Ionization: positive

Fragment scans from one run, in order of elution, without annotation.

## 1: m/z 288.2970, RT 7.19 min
TOP, > 60 %:
88.0771, 106.0920, 288.2984
HIGH, 25–60 %:
65.0399, 70.0689, 91.0588, 95.0903, 109.0639, 119.0917, 141.1045, 171.0821, 207.1049, 270.2887
MID, 5–25 %:
67.0577, 142.0798, 200.9276

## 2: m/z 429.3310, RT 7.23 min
TOP, > 60 %:
429.3338
MID, 5–25 %:
80.9785, 118.9244, 142.9839, 235.1644, 275.1777, 347.8314, 386.3380
LOW, ≤ 5 %:
79.0599, 81.0726, 95.0880, 105.0772, 131.0764, 138.9954, 169.0897, 225.1629, 249.1508, 278.2201, 291.2084, 330.8050, 348.8408

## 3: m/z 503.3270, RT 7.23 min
TOP, > 60 %:
503.3278
MID, 5–25 %:
98.9903, 105.0692, 196.0874, 201.1644, 223.1571, 248.9706, 251.1776, 312.8028, 389.2382, 439.1694, 441.3335, 455.1574, 457.1273, 459.3304, 460.3356, 473.8146, 485.3047
LOW, ≤ 5 %:
93.0719, 100.0795, 123.0336, 138.9908, 161.0989, 175.1100, 254.1357, 373.2956, 388.1053, 407.7939, 417.1465, 456.3435, 485.3361, 486.3330

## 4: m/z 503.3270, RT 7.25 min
TOP, > 60 %:
503.3324
MID, 5–25 %:
86.1007, 91.0624, 128.0714, 145.1050, 155.0062, 163.0146, 166.0819, 171.1227, 214.1357, 293.1727, 295.2081, 336.0667, 338.0322, 361.2227, 369.8132, 425.8020, 431.3398, 442.3195, 456.1754, 457.1382, 459.3304, 462.1938, 488.1759
LOW, ≤ 5 %:
124.9557, 427.8043

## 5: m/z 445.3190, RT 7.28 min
TOP, > 60 %:
91.0584, 93.0713, 95.0869, 105.0737, 145.1064
HIGH, 25–60 %:
81.0732, 107.0897, 109.1057, 119.0910, 131.0887, 133.1074, 143.0919, 155.0884, 159.1233, 168.0992, 169.1066, 183.1203, 184.1261, 195.1258, 209.1383, 225.1726
MID, 5–25 %:
105.0943, 120.0917, 129.0786, 130.0821, 134.1089, 142.0838, 147.1258, 156.1015, 157.1068, 171.1200, 173.1396, 185.1450, 193.1095, 361.2222, 445.3178

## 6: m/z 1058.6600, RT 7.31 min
TOP, > 60 %:
1058.6626
MID, 5–25 %:
707.4478, 814.4780, 945.5723
LOW, ≤ 5 %:
391.2823, 463.2600, 481.2766, 594.3604, 595.3823, 671.4503, 708.4400, 716.4708, 726.5013, 742.4885, 743.4914, 791.4255, 815.4790, 832.4855, 833.4836, 904.5239, 905.5270, 946.5891, 986.6613, 987.6747

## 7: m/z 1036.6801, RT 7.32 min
TOP, > 60 %:
352.2231
HIGH, 25–60 %:
227.1850, 441.2832, 465.3094
MID, 5–25 %:
86.1003, 127.1172, 177.1710, 199.1850, 201.1312, 213.1711, 229.1249, 240.2016, 245.1966, 295.2492, 306.2176, 324.2246, 325.2338, 328.1986, 329.2050, 342.2122, 353.2224, 395.2785, 413.2786, 442.2915, 447.3063, 455.3047, 466.3183, 467.2433, 554.3727, 578.3900, 667.4340, 685.4719, 686.4666
LOW, ≤ 5 %:
223.1756, 419.2894, 824.5157

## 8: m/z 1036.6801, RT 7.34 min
TOP, > 60 %:
352.2231
HIGH, 25–60 %:
86.1004, 199.1874, 227.1846, 324.2252, 441.2838, 465.3078
MID, 5–25 %:
201.1289, 223.1798, 229.1283, 240.1994, 245.1932, 267.2532, 283.2052, 307.2137, 328.1998, 342.2072, 353.2266, 360.2219, 396.2667, 413.2852, 419.3021, 437.2926, 442.2878, 455.3014, 466.3205, 526.3708, 554.3712, 560.3847, 578.3917, 677.4816, 682.4817, 685.4689
LOW, ≤ 5 %:
84.0512, 170.1328, 296.2109

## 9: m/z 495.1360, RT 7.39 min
TOP, > 60 %:
390.0867
MID, 5–25 %:
292.9842, 293.9905, 305.9928, 306.9998, 320.0009, 334.0231, 348.0422, 391.0919, 392.0880
LOW, ≤ 5 %:
252.9659, 291.9795, 311.0820, 335.0282, 392.0715

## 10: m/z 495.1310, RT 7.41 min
TOP, > 60 %:
390.0877
HIGH, 25–60 %:
292.9822
MID, 5–25 %:
250.9473, 254.9639, 291.9743, 293.9893, 305.9908, 306.9948, 320.0045, 334.0226, 348.0361, 391.0910, 392.0905
LOW, ≤ 5 %:
170.1629, 251.9543, 252.9645, 307.9861, 308.0049

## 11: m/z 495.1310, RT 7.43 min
TOP, > 60 %:
390.0863
MID, 5–25 %:
252.9618, 291.9730, 292.9827, 293.9876, 305.9916, 307.9883, 320.0094, 334.0216, 335.0242, 348.0359, 391.0887, 392.0835
LOW, ≤ 5 %:
169.9758, 251.9496, 294.9818, 306.9936, 349.0351, 403.1114

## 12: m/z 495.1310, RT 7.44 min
TOP, > 60 %:
390.0871
MID, 5–25 %:
252.9678, 291.9773, 292.9833, 293.9837, 305.9898, 306.9961, 320.0079, 334.0229, 348.0373, 391.0923
LOW, ≤ 5 %:
294.9830, 392.0841, 408.0984

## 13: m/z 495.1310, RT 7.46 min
TOP, > 60 %:
390.0885
HIGH, 25–60 %:
292.9825
MID, 5–25 %:
252.9649, 291.9760, 293.9865, 305.9895, 320.0069, 334.0220, 348.0369, 391.0907, 392.0852
LOW, ≤ 5 %:
250.9477, 306.9940, 307.9888

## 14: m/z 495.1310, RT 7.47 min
TOP, > 60 %:
390.0854
MID, 5–25 %:
252.9614, 291.9740, 292.9823, 293.9873, 305.9907, 320.0081, 334.0228, 348.0365, 391.0891, 392.0809
LOW, ≤ 5 %:
220.9904, 251.9554, 306.9915

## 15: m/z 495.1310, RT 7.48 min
TOP, > 60 %:
390.0871
MID, 5–25 %:
252.9624, 291.9756, 292.9842, 293.9879, 305.9921, 320.0080, 334.0239, 348.0412, 391.0903, 392.0849
LOW, ≤ 5 %:
250.9447, 251.9532, 306.9956

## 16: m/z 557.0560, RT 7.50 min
TOP, > 60 %:
426.0307
HIGH, 25–60 %:
428.0285, 454.0254, 496.0731, 497.0473
MID, 5–25 %:
100.0790, 145.9193, 155.0858, 212.2406, 268.3246, 273.9963, 275.2611, 311.9785, 326.9084, 332.8801, 356.9100, 358.9382, 363.0288, 369.1653, 370.0351, 371.8984, 378.0615, 386.1990, 396.9564, 399.9608, 409.9639, 427.0393, 455.0516, 465.0587, 470.0157, 471.0576, 472.0238, 473.3426, 492.2481, 493.0456, 504.2903

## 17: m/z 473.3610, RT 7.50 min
TOP, > 60 %:
473.3566
MID, 5–25 %:
95.0917, 470.4762
LOW, ≤ 5 %:
91.0570, 93.0753, 119.0892, 143.0930, 243.1247, 249.9613, 251.0670, 261.2748, 303.1849, 306.1243, 317.2926, 322.2670, 347.9225, 390.1038, 410.1868, 415.8441, 455.1147

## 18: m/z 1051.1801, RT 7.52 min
TOP, > 60 %:
495.0520
HIGH, 25–60 %:
470.0268, 527.0458, 539.0485, 557.0555
MID, 5–25 %:
227.1764, 368.2542, 469.0380, 471.0258, 481.0339, 496.0495, 497.0537, 528.0485, 529.0423, 541.0369, 558.0654
LOW, ≤ 5 %:
201.1284, 245.1943, 350.2382, 441.2763, 463.3340, 472.0139, 481.3513, 483.0475, 559.0324, 559.0677, 594.4214, 685.4713

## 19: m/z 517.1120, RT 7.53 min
TOP, > 60 %:
86.1007, 430.0792
MID, 5–25 %:
84.0510, 87.1016, 132.1066, 142.0869, 149.1406, 156.1438, 159.1274, 177.1668, 185.1647, 201.1248, 202.2095, 207.1757, 215.1038, 223.1702, 229.1242, 251.0653, 254.2342, 303.1115, 328.1921, 352.2261, 360.3805, 387.0788, 388.0986, 399.0798, 431.0799, 432.0792, 466.0767, 469.1004, 477.8058, 499.0745, 500.3583, 501.1111, 509.3716, 517.1194

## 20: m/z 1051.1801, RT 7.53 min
TOP, > 60 %:
495.0539, 527.0441
HIGH, 25–60 %:
497.0505, 539.0435, 557.0544
MID, 5–25 %:
227.1817, 350.2378, 368.2519, 426.0265, 469.0356, 469.9941, 470.0096, 470.0288, 472.0269, 481.0376, 496.0394, 496.0601, 528.0421, 529.0382, 541.0387, 558.0594, 559.0572
LOW, ≤ 5 %:
86.0993, 201.1242, 342.2130, 345.1034, 369.3381, 441.2879, 470.0485, 471.0399, 483.0595, 496.0206, 513.0461, 540.0259, 540.0465, 685.4638

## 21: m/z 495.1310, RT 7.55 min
TOP, > 60 %:
390.0877
MID, 5–25 %:
252.9626, 291.9743, 292.9824, 293.9880, 305.9920, 320.0090, 334.0230, 348.0391, 391.0914, 392.0836
LOW, ≤ 5 %:
306.9993

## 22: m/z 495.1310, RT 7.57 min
TOP, > 60 %:
390.0879
MID, 5–25 %:
252.9645, 291.9749, 292.9804, 293.9893, 305.9908, 320.0094, 334.0243, 348.0388, 391.0880, 392.0843
LOW, ≤ 5 %:
250.9478, 251.9546, 294.9827

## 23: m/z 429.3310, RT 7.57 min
TOP, > 60 %:
429.3282
MID, 5–25 %:
136.0653, 213.1471, 223.1361, 356.9715
LOW, ≤ 5 %:
84.0466, 105.0791, 107.0920, 109.1078, 111.1103, 117.0706, 138.9955, 185.9436, 205.1075, 223.2111, 224.1573, 231.1948, 234.1393, 257.0157, 303.0840, 321.9511, 347.8184, 347.8381, 357.0239, 389.0289, 390.0898, 407.0362

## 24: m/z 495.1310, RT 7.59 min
TOP, > 60 %:
390.0875
MID, 5–25 %:
252.9614, 291.9713, 292.9824, 293.9905, 294.9782, 305.9920, 334.0214, 348.0366, 391.0897, 392.0845
LOW, ≤ 5 %:
320.0067

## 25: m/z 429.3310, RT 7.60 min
TOP, > 60 %:
429.3351
MID, 5–25 %:
70.0673, 77.0403, 106.0728, 130.0614, 133.0590, 177.0492, 195.1136, 204.0702, 206.1093, 209.1354, 223.9958, 224.9784, 243.1808, 247.1563, 263.1151, 273.2361, 283.0417, 287.0636, 288.9043, 295.3035, 302.0508, 305.9296, 314.2069, 328.9611, 331.8183, 332.9641, 342.9727, 344.9739, 349.8172, 388.0943, 389.0441, 390.0449, 390.0869, 391.1039, 421.1110

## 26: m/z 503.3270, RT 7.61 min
TOP, > 60 %:
503.3254
MID, 5–25 %:
86.0977, 91.0583, 102.0552, 149.1406, 152.0621, 165.0569, 179.1130, 209.0097, 216.7607, 254.1635, 264.2803, 343.8745, 370.0373, 389.2467, 391.2787, 394.0675, 459.1507, 459.3236, 459.3515
LOW, ≤ 5 %:
71.0190, 119.0840, 135.0252, 142.9523, 147.0886, 150.9675, 159.1188, 242.1731, 250.9456, 296.1632, 427.7959

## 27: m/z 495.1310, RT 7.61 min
TOP, > 60 %:
390.0853
MID, 5–25 %:
252.9622, 291.9744, 292.9828, 293.9831, 305.9912, 334.0222, 348.0338, 391.0865, 392.0826
LOW, ≤ 5 %:
250.9496, 307.9893, 335.0219, 349.0452

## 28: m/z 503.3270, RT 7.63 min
TOP, > 60 %:
389.2486
HIGH, 25–60 %:
390.2474
MID, 5–25 %:
107.0950, 131.0910, 234.1583, 291.9770, 321.9947, 324.0943, 341.0501, 372.2424, 384.3670, 391.2598, 407.7902, 442.3299, 459.3348, 485.2665, 485.3298, 486.3235
LOW, ≤ 5 %:
117.0674, 119.0916, 157.0717, 210.1111, 234.0285, 237.7874, 266.1547, 361.7989, 376.1043, 379.2217, 387.2139, 392.0745, 417.4695, 461.3379

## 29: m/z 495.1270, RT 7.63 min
TOP, > 60 %:
390.0867
HIGH, 25–60 %:
305.9916
MID, 5–25 %:
252.9661, 291.9792, 292.9807, 293.9933, 294.9883, 320.0078, 334.0235, 348.0338, 391.0857, 392.0801
LOW, ≤ 5 %:
175.1474, 212.9596, 232.0022, 250.9457, 260.0092, 295.9810, 374.0703, 392.1093, 403.1155, 431.1205

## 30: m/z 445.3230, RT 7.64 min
TOP, > 60 %:
105.0745, 145.1062, 169.1045
HIGH, 25–60 %:
79.0597, 81.0708, 83.0908, 91.0582, 93.0745, 107.0919, 117.0747, 129.0730, 141.0755, 143.0876, 155.0913, 179.0906, 183.1237, 195.1208, 209.1437, 223.1605
MID, 5–25 %:
67.0592, 119.0885, 123.0525, 131.0862, 132.0970, 133.1059, 135.1240, 159.1168, 171.1250, 185.1321, 189.1013, 236.1606, 237.1653, 237.2161, 249.1669, 291.2229, 347.8273

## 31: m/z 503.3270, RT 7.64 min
TOP, > 60 %:
503.3278
HIGH, 25–60 %:
389.2575
MID, 5–25 %:
134.1122, 165.0633, 300.1569, 390.2625, 441.3134, 459.3389, 485.3183
LOW, ≤ 5 %:
69.0758, 118.0801, 143.0865, 145.0983, 145.1106, 168.9773, 206.1193, 215.1519, 224.1473, 229.1615, 239.0594, 265.2867, 269.1629, 271.1823, 278.1211, 281.1750, 293.9995, 332.3254, 348.8203, 351.2434, 361.2394, 389.3700, 402.7538, 441.3557, 459.1360, 460.3258, 493.5584

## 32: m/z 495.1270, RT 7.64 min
TOP, > 60 %:
390.0873
HIGH, 25–60 %:
292.9830, 391.0922
MID, 5–25 %:
98.0103, 250.9502, 252.9430, 252.9659, 291.9778, 293.9836, 305.9910, 306.9910, 320.0044, 334.0234, 348.0317, 392.0862
LOW, ≤ 5 %:
169.1057, 169.9760, 189.0623, 291.9644, 294.9926, 335.0295, 362.0873, 431.1007

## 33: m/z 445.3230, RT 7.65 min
TOP, > 60 %:
91.0575, 145.1073
HIGH, 25–60 %:
93.0734, 95.0881, 103.0585, 105.0732, 117.0763, 119.0887, 131.0875, 133.1098, 143.0901, 147.1207, 155.0858, 157.1064, 159.1233, 169.1082, 183.1230, 196.1263, 209.1423, 219.1227
MID, 5–25 %:
77.0450, 79.0575, 81.0735, 107.0896, 115.0631, 129.0728, 156.0958, 161.1373, 170.1084, 173.1366, 197.1389, 202.0848, 207.1227, 235.1569, 249.1680, 304.2182

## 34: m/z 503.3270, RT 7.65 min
TOP, > 60 %:
389.2566, 503.3218
MID, 5–25 %:
272.1546, 390.2550, 390.2740, 459.3376
LOW, ≤ 5 %:
148.1172, 165.0518, 230.1348, 267.1747, 271.1801, 371.2466, 379.9713, 390.0696, 409.2321, 441.2081, 460.3406, 463.3018, 485.3300, 486.3203

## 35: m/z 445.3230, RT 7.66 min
TOP, > 60 %:
91.0580, 93.0741, 105.0751, 131.0896, 143.0889, 155.0923, 157.1070, 185.1429, 195.1246, 209.1433
HIGH, 25–60 %:
95.0885, 107.0866, 115.0574, 117.0745, 119.0893, 128.0667, 133.1048, 141.0748, 142.0864, 145.1078, 159.1237, 169.1059, 181.1085, 183.1278, 199.1549, 206.1030, 235.1548, 362.2527
MID, 5–25 %:
129.0715, 135.1228, 167.0919, 205.1111, 233.1275, 266.2035, 277.2025, 293.2383

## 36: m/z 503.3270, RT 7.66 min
TOP, > 60 %:
503.3312
HIGH, 25–60 %:
389.2550
MID, 5–25 %:
459.3406, 485.3191
LOW, ≤ 5 %:
91.0572, 117.0726, 119.0961, 132.1054, 146.1130, 154.1757, 158.1105, 168.0966, 202.1001, 212.1659, 225.1838, 228.0590, 253.9638, 261.1853, 265.1439, 269.1694, 270.9971, 271.1758, 277.1017, 323.2104, 347.2456, 361.2675, 390.2500, 390.2712, 390.3076, 391.2659, 403.2352, 418.2496, 442.3289, 459.3079, 460.3455, 471.3382

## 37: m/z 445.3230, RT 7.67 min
TOP, > 60 %:
105.0739, 107.0894, 143.0918, 145.1070, 195.1226
HIGH, 25–60 %:
91.0568, 93.0744, 117.0757, 119.0916, 121.0723, 129.0748, 130.0804, 131.0915, 133.1065, 155.0924, 157.1066, 159.1207, 167.0904, 169.1092, 171.1199, 181.1066, 183.1245, 197.1434
MID, 5–25 %:
79.0591, 95.0895, 129.0867, 142.0798, 153.0739, 182.1112, 184.1233, 199.1622, 207.1255, 209.1418, 221.1401, 239.1843, 289.1989

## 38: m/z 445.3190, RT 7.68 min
TOP, > 60 %:
91.0601, 105.0730, 119.0894, 133.1075, 145.1073, 183.1210, 207.1236
HIGH, 25–60 %:
81.0719, 93.0750, 95.0935, 117.0758, 131.0897, 143.0918, 147.1179, 169.1111, 195.1237, 197.1385
MID, 5–25 %:
79.0583, 97.0640, 108.0952, 120.0903, 128.0629, 135.0833, 141.0673, 155.0883, 157.1084, 161.1376, 167.0902, 171.1216, 179.1009, 193.1068, 221.1424, 235.1601, 249.1730, 255.1446, 445.3145

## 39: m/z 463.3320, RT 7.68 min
TOP, > 60 %:
93.0744, 105.0711, 119.0896, 131.0893, 133.1056, 143.0912, 145.1054, 155.0878, 157.1039, 159.1208
HIGH, 25–60 %:
79.0566, 91.0592, 95.0878, 107.0885, 117.0775, 121.0702, 129.0764, 141.0726, 145.9377, 147.1212, 169.1056, 171.1191, 183.1255, 185.1388, 195.1254, 197.1392, 237.1707
MID, 5–25 %:
81.0744, 135.0832, 158.1145, 161.1353, 181.1078, 182.1161, 213.1697, 251.1967, 263.1851

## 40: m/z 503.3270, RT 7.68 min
TOP, > 60 %:
503.3237
HIGH, 25–60 %:
389.2601
MID, 5–25 %:
165.0612, 183.0922, 201.0936, 270.1450, 426.8186, 441.3249, 459.3294, 485.3116
LOW, ≤ 5 %:
105.0689, 119.0870, 133.0677, 135.1196, 146.1034, 161.1416, 171.1243, 174.0072, 176.0921, 239.1519, 262.1453, 264.2735, 283.8068, 334.0150, 348.1194, 371.2437, 389.3228, 390.2647, 390.2983, 393.7393, 415.1883, 435.3452, 439.2919, 442.3213, 444.3619, 487.4563
